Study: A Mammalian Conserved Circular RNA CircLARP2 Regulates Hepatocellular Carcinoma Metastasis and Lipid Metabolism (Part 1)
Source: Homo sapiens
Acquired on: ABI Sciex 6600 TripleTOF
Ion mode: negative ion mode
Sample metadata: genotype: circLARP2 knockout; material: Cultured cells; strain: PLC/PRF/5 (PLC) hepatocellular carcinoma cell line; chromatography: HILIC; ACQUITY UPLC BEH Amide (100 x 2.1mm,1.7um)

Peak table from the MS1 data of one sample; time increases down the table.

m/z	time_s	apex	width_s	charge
183.137	1	2.0e3	2	-
180.035	3	3.1e3	1	-
248.972	4	3.0e3	19	1
183.137	4	2.2e3	3	-
265.145	4	1.9e3	11	-
180.033	6	4.1e3	23	-
666.061	7	1.0e3	7	-
223.028	8	1.2e3	3	-
183.138	9	2.2e3	11	-
250.145	9	2.1e3	12	-
220.144	9	1.7e3	3	1
135.044	9	1.3e3	17	-
283.262	12	2.4e3	15	-
232.923	13	1.5e3	15	-
233.153	13	3.0e3	4	1
213.188	14	1.1e3	9	-
119.946	14	1.8e3	18	-
239.124	14	1.1e3	12	-
213.057	14	2.4e3	6	-
213.054	14	2.7e3	2	-
62.985	17	1.7e3	11	-
239.129	17	1.2e3	7	-
158.125	17	1.4e3	1	-
154.947	17	1.5e3	21	-
220.147	18	1.8e3	13	-
158.128	18	1.6e3	5	-
122.034	18	1.1e3	6	-
231.940	19	1.8e3	4	-
135.971	20	3.0e3	6	-
100.946	20	5.1e3	3	-
259.099	20	3.1e3	4	-
82.953	20	2.2e3	5	-
158.124	20	1.4e3	5	-
692.125	21	3.2e3	3	1
244.088	21	1.2e3	4	-
574.252	21	1.1e3	3	-
259.952	22	5.6e3	6	-
283.108	22	5.5e3	5	-
215.039	22	4.4e3	5	-
230.996	22	4.0e3	4	1
199.007	22	2.7e3	4	-
335.223	22	1.4e3	6	-
211.035	22	1.4e3	3	-
213.185	22	1.3e3	7	-
172.146	22	1.0e3	5	-
321.210	22	7.6e3	3	-
107.050	22	7.3e3	4	-
350.125	22	5.5e3	5	-
79.958	22	4.3e3	7	-
197.019	22	4.0e3	5	-
295.181	22	3.7e3	6	-
369.046	22	3.7e3	4	-
349.237	22	3.0e3	3	-
215.073	22	2.4e3	4	-
347.226	22	2.0e3	3	-
279.162	22	1.8e3	4	-
203.003	23	8.7e3	6	-
423.278	23	2.5e3	4	-
93.034	23	2.4e3	5	-
463.288	23	2.0e3	3	-
264.322	23	1.4e3	4	-
497.294	23	1.0e3	5	-
337.055	24	8.7e3	5	-
279.066	24	7.8e3	5	-
397.070	24	4.7e3	3	-
217.018	24	4.1e3	5	-
219.175	24	2.4e3	4	-
201.058	24	2.2e3	4	-
365.240	24	1.9e3	5	-
396.077	24	1.8e3	3	-
185.469	24	1.8e3	3	-
352.124	24	1.6e3	3	-
231.030	24	1.6e3	5	-
558.260	24	1.4e3	3	-
183.004	24	9.2e3	5	1
114.025	24	2.2e3	3	-
278.071	24	2.0e3	4	-
273.046	25	7.8e3	4	-
469.280	25	6.1e3	3	-
495.274	25	1.9e3	3	-
250.146	26	8.4e3	4	-
226.017	26	7.6e3	4	-
273.042	26	5.6e3	4	-
213.965	26	5.2e3	3	-
417.206	26	3.5e3	3	-
233.154	26	2.9e3	13	-
182.008	26	2.8e3	5	-
258.122	26	2.8e3	3	-
437.253	26	2.5e3	4	1
377.235	26	1.3e3	3	-
349.201	26	4.1e3	4	-
396.145	26	4.1e3	3	-
513.305	26	3.5e3	2	-
235.096	26	3.0e3	2	-
299.148	26	2.7e3	3	-
369.125	26	2.5e3	5	-
1176.778	26	2.4e3	2	-
659.341	26	2.0e3	3	-
196.026	26	1.4e3	4	-
272.122	27	8.4e3	5	-
